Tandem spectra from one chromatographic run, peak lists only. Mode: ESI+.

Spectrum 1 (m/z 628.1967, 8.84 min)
ions = {
    149.0461: 0.111,
    223.0653: 0.584,
    224.0640: 0.216,
    225.0437: 0.354,
    267.0008: 0.156,
    268.9829: 0.127,
    281.0504: 0.191,
    285.0102: 0.498,
    286.0134: 0.116,
    299.0631: 0.691,
    300.0621: 0.236,
    301.0604: 0.150,
    303.0234: 0.216,
    355.0703: 1.000,
    356.0711: 0.426,
    357.0662: 0.149,
    359.0262: 0.371,
    360.0293: 0.208,
    361.0241: 0.130,
    371.1051: 0.157,
    373.0820: 0.167,
    429.0943: 0.102
}

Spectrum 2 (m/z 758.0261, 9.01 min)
ions = {
    115.0756: 0.065,
    157.1251: 0.072,
    175.0302: 0.064,
    175.1350: 0.095,
    186.1196: 0.057,
    215.1555: 0.055,
    236.0151: 0.061,
    255.1533: 0.062,
    313.2086: 0.059,
    389.2432: 0.057,
    390.2602: 0.051,
    429.2772: 0.070,
    436.6544: 0.055,
    447.2920: 0.112,
    448.2871: 0.069,
    502.9078: 0.058,
    505.3360: 0.116,
    563.3778: 0.121,
    621.4097: 0.062,
    622.0181: 0.050,
    679.4983: 0.062,
    758.0207: 1.000
}

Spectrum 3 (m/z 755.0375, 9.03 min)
ions = {
    115.0760: 0.471,
    117.1000: 0.680,
    175.1297: 0.574,
    233.1063: 0.410,
    234.0414: 0.394,
    234.1795: 0.652,
    261.2097: 0.402,
    285.8925: 0.381,
    302.8294: 0.356,
    313.1997: 0.418,
    379.0019: 0.479,
    389.2536: 0.889,
    429.2826: 0.418,
    437.6920: 0.512,
    446.0186: 0.394,
    447.2820: 0.373,
    505.3331: 1.000,
    563.3860: 0.414,
    564.3906: 0.947,
    677.4471: 0.385,
    694.9243: 0.361,
    737.5167: 0.631
}

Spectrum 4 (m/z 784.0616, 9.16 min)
ions = {
    115.0802: 0.336,
    117.0908: 0.618,
    125.0177: 0.276,
    157.1244: 0.489,
    175.1348: 0.624,
    197.1184: 0.391,
    208.0879: 0.287,
    225.1734: 0.287,
    244.1624: 0.276,
    349.2790: 0.299,
    358.7276: 0.279,
    367.2706: 0.267,
    389.2448: 0.279,
    447.2942: 0.615,
    448.2990: 0.281,
    505.3578: 0.359,
    512.7841: 0.290,
    563.3739: 0.477,
    565.4026: 0.279,
    621.4194: 1.000,
    679.4522: 0.342,
    737.4990: 0.928
}

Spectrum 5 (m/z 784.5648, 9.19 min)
ions = {
    115.0768: 0.402,
    117.0920: 1.000,
    157.1015: 0.183,
    159.1373: 0.250,
    175.1303: 0.491,
    202.0547: 0.187,
    233.1752: 0.344,
    235.1622: 0.197,
    284.8174: 0.420,
    302.7080: 0.188,
    313.2009: 0.270,
    372.2575: 0.172,
    445.2823: 0.306,
    447.2666: 0.251,
    478.7529: 0.174,
    505.3385: 0.833,
    545.3655: 0.182,
    563.3772: 0.406,
    564.3787: 0.306,
    679.4677: 0.516,
    680.4664: 0.284,
    784.5762: 0.183
}

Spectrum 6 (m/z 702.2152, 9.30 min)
ions = {
    167.0554: 0.284,
    223.0630: 0.708,
    225.0437: 0.342,
    266.9926: 0.120,
    281.0516: 0.113,
    285.0101: 0.479,
    299.0621: 0.790,
    300.0620: 0.175,
    301.0589: 0.161,
    303.0205: 0.119,
    341.0152: 0.165,
    355.0695: 1.000,
    356.0687: 0.450,
    357.0636: 0.202,
    359.0283: 0.857,
    360.0291: 0.214,
    361.0323: 0.123,
    371.0983: 0.217,
    372.1032: 0.113,
    373.0810: 0.211,
    429.0887: 0.295,
    430.0913: 0.123
}

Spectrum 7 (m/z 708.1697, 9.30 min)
ions = {
    184.0738: 0.083,
    212.1114: 0.036,
    223.0697: 0.056,
    225.0618: 0.041,
    227.0308: 0.049,
    256.9546: 0.036,
    282.2777: 0.035,
    284.0024: 0.031,
    287.0189: 0.039,
    299.0571: 0.046,
    300.0636: 0.061,
    301.0608: 0.073,
    306.0220: 0.037,
    355.0661: 0.055,
    357.0730: 0.034,
    358.0688: 0.053,
    359.0432: 0.053,
    359.0813: 0.034,
    361.0286: 0.063,
    363.0307: 0.036,
    375.1024: 0.039,
    708.1708: 1.000
}

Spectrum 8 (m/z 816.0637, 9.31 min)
ions = {
    117.0910: 0.080,
    158.9873: 0.053,
    180.0826: 0.054,
    233.1711: 0.066,
    284.8144: 0.086,
    285.2198: 0.047,
    286.0831: 0.057,
    331.2062: 0.048,
    379.0092: 0.050,
    389.2469: 0.124,
    390.2561: 0.049,
    447.2959: 0.119,
    505.3389: 0.134,
    506.3310: 0.112,
    563.3769: 0.063,
    564.3751: 0.079,
    621.4225: 0.128,
    679.4556: 0.082,
    737.5024: 0.101,
    738.5087: 0.053,
    796.5469: 0.047,
    816.0664: 1.000
}

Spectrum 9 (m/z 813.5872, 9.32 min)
ions = {
    117.0920: 0.696,
    157.1236: 0.252,
    175.1369: 0.480,
    197.1181: 0.245,
    233.1761: 1.000,
    302.8296: 0.246,
    371.2387: 0.358,
    389.2536: 0.560,
    420.2583: 0.264,
    447.2921: 0.707,
    505.3351: 0.795,
    563.3779: 0.347,
    564.3823: 0.261,
    621.4150: 0.362,
    622.4298: 0.379,
    677.4437: 0.250,
    679.4631: 0.714,
    735.4973: 0.270,
    737.5112: 0.531,
    738.5220: 0.353,
    795.5620: 0.331,
    796.5433: 0.367
}

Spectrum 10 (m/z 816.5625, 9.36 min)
ions = {
    115.0737: 0.229,
    117.0924: 0.097,
    148.0023: 0.086,
    175.1361: 0.086,
    229.9956: 0.089,
    233.1755: 0.109,
    239.0902: 0.108,
    244.1646: 0.093,
    366.7898: 0.098,
    389.2509: 0.157,
    430.2950: 0.087,
    505.3339: 0.195,
    563.3702: 0.085,
    564.3884: 0.159,
    606.1982: 0.087,
    620.4065: 0.091,
    621.4224: 0.236,
    622.4087: 0.118,
    679.4758: 0.109,
    814.5622: 0.282,
    815.0505: 0.169,
    816.5659: 1.000
}

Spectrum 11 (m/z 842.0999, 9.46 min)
ions = {
    115.0748: 0.305,
    157.1213: 0.388,
    175.1344: 0.636,
    215.1677: 0.250,
    233.1730: 1.000,
    285.8106: 0.247,
    291.2147: 0.404,
    380.2592: 0.241,
    389.2552: 0.419,
    447.2916: 0.909,
    448.2865: 0.257,
    487.3236: 0.233,
    505.3311: 0.522,
    563.3738: 0.931,
    564.3789: 0.479,
    621.4177: 0.488,
    622.4100: 0.240,
    677.4409: 0.272,
    680.4807: 0.255,
    737.4998: 0.524,
    795.5453: 0.509,
    797.5536: 0.267
}

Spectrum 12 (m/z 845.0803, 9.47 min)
ions = {
    117.0904: 0.075,
    175.1342: 0.104,
    215.1669: 0.056,
    233.1754: 0.086,
    273.1973: 0.056,
    313.1922: 0.055,
    331.2111: 0.060,
    389.2495: 0.184,
    447.2971: 0.149,
    505.3352: 0.204,
    506.3323: 0.091,
    561.3640: 0.061,
    563.3781: 0.114,
    621.4239: 0.093,
    622.4221: 0.086,
    679.4632: 0.075,
    680.4653: 0.074,
    737.5068: 0.154,
    795.5345: 0.055,
    796.5415: 0.089,
    799.8427: 0.056,
    845.0833: 1.000
}

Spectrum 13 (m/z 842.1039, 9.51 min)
ions = {
    115.0762: 0.423,
    117.0955: 0.269,
    175.1322: 0.472,
    176.1326: 0.272,
    291.2125: 0.289,
    331.2206: 0.390,
    371.2388: 0.274,
    389.2499: 1.000,
    390.2594: 0.269,
    447.3000: 0.773,
    448.2948: 0.229,
    505.3370: 0.824,
    506.3338: 0.290,
    561.3640: 0.383,
    563.3968: 0.448,
    603.4289: 0.252,
    621.4164: 0.583,
    622.4243: 0.319,
    677.4514: 0.332,
    679.4623: 0.635,
    737.5140: 0.949,
    795.5502: 0.466
}

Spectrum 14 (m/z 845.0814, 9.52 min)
ions = {
    117.0945: 0.066,
    142.9411: 0.076,
    175.1336: 0.069,
    233.1722: 0.049,
    313.2092: 0.048,
    331.2081: 0.054,
    389.2461: 0.090,
    447.2900: 0.150,
    503.3091: 0.046,
    505.3363: 0.165,
    563.3834: 0.087,
    564.3845: 0.074,
    619.4153: 0.045,
    621.4235: 0.150,
    622.4258: 0.089,
    679.4639: 0.132,
    680.4640: 0.105,
    737.5020: 0.060,
    738.5026: 0.047,
    795.5364: 0.112,
    843.5744: 0.052,
    845.0821: 1.000
}

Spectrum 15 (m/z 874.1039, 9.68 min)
ions = {
    166.1287: 0.053,
    175.1317: 0.090,
    255.1572: 0.076,
    331.2083: 0.082,
    353.2336: 0.061,
    389.2477: 0.116,
    390.2527: 0.060,
    447.2936: 0.102,
    503.3125: 0.071,
    505.3386: 0.089,
    506.3354: 0.062,
    563.3794: 0.187,
    564.3799: 0.052,
    621.4188: 0.135,
    622.4055: 0.071,
    679.4647: 0.096,
    737.4996: 0.145,
    738.5211: 0.055,
    795.5504: 0.095,
    796.5497: 0.060,
    853.5929: 0.147,
    874.1042: 1.000
}

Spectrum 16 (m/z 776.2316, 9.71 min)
ions = {
    149.0455: 0.072,
    223.0634: 0.535,
    225.0435: 0.216,
    281.0520: 0.185,
    285.0129: 0.302,
    286.0103: 0.088,
    297.0832: 0.092,
    299.0636: 0.526,
    300.0624: 0.168,
    303.0192: 0.155,
    341.0210: 0.111,
    355.0707: 1.000,
    356.0716: 0.308,
    357.0729: 0.166,
    359.0295: 0.454,
    360.0286: 0.096,
    371.1010: 0.302,
    373.0776: 0.126,
    374.0812: 0.077,
    429.0878: 0.196,
    430.0880: 0.109,
    445.1172: 0.107
}

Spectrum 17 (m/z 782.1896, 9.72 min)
ions = {
    118.9829: 0.065,
    175.1339: 0.084,
    184.8866: 0.090,
    190.8976: 0.076,
    223.0759: 0.065,
    227.0204: 0.097,
    284.8197: 0.071,
    287.0100: 0.107,
    299.0697: 0.080,
    301.0565: 0.138,
    325.1427: 0.069,
    355.0751: 0.068,
    356.0732: 0.231,
    357.0630: 0.138,
    358.0680: 0.130,
    359.0250: 0.083,
    371.1087: 0.071,
    416.2785: 0.075,
    445.0186: 0.066,
    570.0795: 0.067,
    590.0739: 0.078,
    782.1874: 1.000
}

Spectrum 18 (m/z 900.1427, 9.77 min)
ions = {
    99.0825: 0.291,
    115.0764: 0.439,
    117.0902: 0.460,
    157.1232: 0.642,
    175.1369: 1.000,
    233.1777: 0.538,
    284.8245: 0.263,
    291.2114: 0.381,
    389.2546: 0.561,
    447.2987: 0.564,
    505.3344: 0.619,
    563.3757: 0.839,
    619.3995: 0.502,
    621.4199: 0.789,
    622.4185: 0.354,
    679.4646: 0.598,
    680.4619: 0.381,
    735.4786: 0.263,
    737.5004: 0.725,
    738.5366: 0.332,
    795.5523: 0.757,
    853.5876: 0.372
}

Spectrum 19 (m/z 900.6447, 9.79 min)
ions = {
    115.0732: 0.269,
    117.0899: 0.568,
    157.1209: 0.418,
    175.1331: 0.868,
    186.1244: 0.240,
    215.1625: 0.280,
    233.1741: 0.460,
    273.1873: 0.266,
    291.2159: 0.409,
    387.2345: 0.277,
    447.2909: 0.948,
    505.3322: 0.468,
    506.3376: 0.231,
    563.3746: 0.699,
    564.3833: 0.351,
    621.4258: 0.523,
    679.4576: 1.000,
    737.5029: 0.942,
    738.5088: 0.489,
    795.5429: 0.558,
    853.5765: 0.515,
    854.5889: 0.251
}

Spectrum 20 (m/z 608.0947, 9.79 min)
ions = {
    107.9666: 0.247,
    149.0782: 0.178,
    175.1337: 0.221,
    184.8874: 0.178,
    185.8846: 0.257,
    313.1959: 0.265,
    379.2380: 0.289,
    380.7439: 0.216,
    389.2545: 0.301,
    390.2504: 0.302,
    408.2683: 0.320,
    409.2653: 0.184,
    438.2929: 0.174,
    445.3010: 0.189,
    447.2955: 1.000,
    467.2995: 0.249,
    496.3237: 0.326,
    496.8265: 0.289,
    505.3392: 0.365,
    506.3357: 0.254,
    563.3758: 0.787,
    564.3683: 0.305
}

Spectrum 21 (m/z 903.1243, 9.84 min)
ions = {
    115.0740: 0.083,
    117.0901: 0.081,
    157.1281: 0.110,
    175.1334: 0.086,
    231.1578: 0.093,
    233.1741: 0.244,
    291.2173: 0.111,
    313.1998: 0.092,
    389.2441: 0.170,
    447.2920: 0.106,
    505.3333: 0.142,
    563.3843: 0.216,
    564.3817: 0.135,
    621.4164: 0.179,
    679.4539: 0.143,
    680.4625: 0.161,
    737.5150: 0.215,
    738.5185: 0.098,
    853.6053: 0.241,
    854.5726: 0.095,
    901.6099: 0.081,
    903.1209: 1.000
}

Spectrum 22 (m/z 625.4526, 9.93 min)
ions = {
    389.2458: 0.030,
    455.9887: 0.040,
    475.9975: 0.031,
    477.9868: 0.039,
    540.0068: 0.126,
    541.0110: 0.067,
    558.0197: 0.053,
    621.4163: 0.036,
    622.0308: 1.000,
    623.0342: 0.448
}

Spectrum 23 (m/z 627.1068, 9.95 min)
ions = {
    117.0927: 0.245,
    175.1349: 0.292,
    313.1964: 0.228,
    331.2141: 0.442,
    371.2372: 0.207,
    380.2451: 0.231,
    389.2526: 0.612,
    390.2555: 0.250,
    401.2706: 0.204,
    409.2668: 0.316,
    409.7651: 0.214,
    438.2858: 0.211,
    447.2979: 0.509,
    466.3079: 0.266,
    467.8102: 0.373,
    505.3326: 0.775,
    563.3751: 0.678,
    564.3791: 0.229,
    603.3974: 0.236,
    621.4280: 0.962,
    624.0378: 1.000,
    625.0342: 0.232
}

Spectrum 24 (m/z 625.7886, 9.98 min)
ions = {
    288.9408: 0.047,
    311.9436: 0.031,
    313.1982: 0.032,
    331.2048: 0.040,
    331.9531: 0.032,
    389.2567: 0.037,
    393.9699: 0.034,
    447.2885: 0.079,
    475.9948: 0.037,
    478.9922: 0.064,
    505.3351: 0.080,
    540.0065: 0.074,
    541.0089: 0.151,
    542.0101: 0.031,
    559.0203: 0.090,
    563.3869: 0.058,
    621.4219: 0.044,
    622.0274: 0.277,
    623.0352: 1.000,
    624.0314: 0.239
}

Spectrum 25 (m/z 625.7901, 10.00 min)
ions = {
    233.1729: 0.034,
    353.9577: 0.038,
    389.2531: 0.056,
    477.9930: 0.043,
    505.3372: 0.031,
    540.0035: 0.069,
    541.0145: 0.102,
    559.0258: 0.043,
    563.3915: 0.032,
    622.0318: 0.272,
    623.0330: 1.000,
    624.0331: 0.210
}

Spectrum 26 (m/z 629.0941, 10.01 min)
ions = {
    99.0832: 0.200,
    117.0936: 0.204,
    154.0846: 0.184,
    234.1884: 0.211,
    284.8130: 0.152,
    357.0584: 0.184,
    389.2448: 0.216,
    409.2729: 0.152,
    438.2883: 0.238,
    447.2889: 0.633,
    458.2986: 0.153,
    467.3125: 0.204,
    467.7998: 0.237,
    467.8282: 0.199,
    497.3238: 0.162,
    505.3344: 0.312,
    525.3499: 0.145,
    561.3564: 0.189,
    563.3750: 0.253,
    619.4126: 0.147,
    621.4092: 0.256,
    629.0997: 1.000
}

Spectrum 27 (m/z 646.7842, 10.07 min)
ions = {
    162.0149: 0.196,
    190.9004: 0.292,
    204.0923: 0.254,
    216.9189: 0.178,
    273.1702: 0.196,
    275.1024: 0.180,
    340.7853: 0.194,
    342.2596: 0.222,
    351.2253: 0.271,
    389.2587: 0.557,
    409.2724: 0.285,
    438.2933: 0.425,
    447.3010: 0.495,
    467.3003: 0.297,
    496.8325: 0.511,
    504.3084: 0.235,
    505.3336: 1.000,
    554.3929: 0.214,
    563.3879: 0.235,
    567.9274: 0.196,
    612.4004: 0.203,
    621.4145: 0.331
}

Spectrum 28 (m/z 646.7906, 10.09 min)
ions = {
    140.0659: 0.253,
    175.1384: 0.341,
    313.1935: 0.179,
    322.2019: 0.271,
    331.2147: 0.327,
    371.2370: 0.518,
    389.2475: 0.450,
    390.2590: 0.205,
    409.2803: 0.268,
    409.7703: 0.188,
    447.2949: 1.000,
    448.3055: 0.251,
    467.3029: 0.259,
    467.8050: 0.174,
    487.3320: 0.211,
    496.3358: 0.256,
    505.3358: 0.833,
    525.3617: 0.185,
    563.3725: 0.754,
    603.4189: 0.198,
    611.9130: 0.215,
    621.4186: 0.444
}

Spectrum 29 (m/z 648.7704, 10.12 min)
ions = {
    157.1205: 0.200,
    175.1318: 0.173,
    200.8633: 0.178,
    233.1727: 0.195,
    313.1951: 0.282,
    380.2406: 0.257,
    380.7447: 0.181,
    389.2539: 0.281,
    409.2698: 0.227,
    438.2841: 0.451,
    438.7900: 0.177,
    445.2767: 0.334,
    447.2940: 0.450,
    467.3067: 0.217,
    495.3257: 0.192,
    496.3334: 0.345,
    503.3258: 0.325,
    505.3431: 0.495,
    563.3751: 0.543,
    574.8942: 0.183,
    621.4155: 0.266,
    648.7709: 1.000
}

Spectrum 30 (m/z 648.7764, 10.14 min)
ions = {
    175.0302: 0.167,
    175.1293: 0.164,
    371.7426: 0.142,
    380.2459: 0.388,
    389.2498: 0.334,
    409.2679: 0.121,
    409.7707: 0.200,
    438.2819: 0.209,
    447.2966: 0.528,
    448.3065: 0.183,
    496.3223: 0.323,
    505.3361: 0.468,
    525.3512: 0.164,
    525.8484: 0.121,
    563.3712: 0.392,
    564.3790: 0.143,
    583.9090: 0.138,
    603.3960: 0.151,
    612.4125: 0.129,
    621.4252: 0.381,
    622.4183: 0.308,
    648.7786: 1.000
}

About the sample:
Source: Mus musculus
Instrument: impact
Sample: extract: methanol-water (1:1); material: caecum tissue; health: healthy; method: C18 RP-UHPLC, Bruker Maxis Impact, positive ESI
Study: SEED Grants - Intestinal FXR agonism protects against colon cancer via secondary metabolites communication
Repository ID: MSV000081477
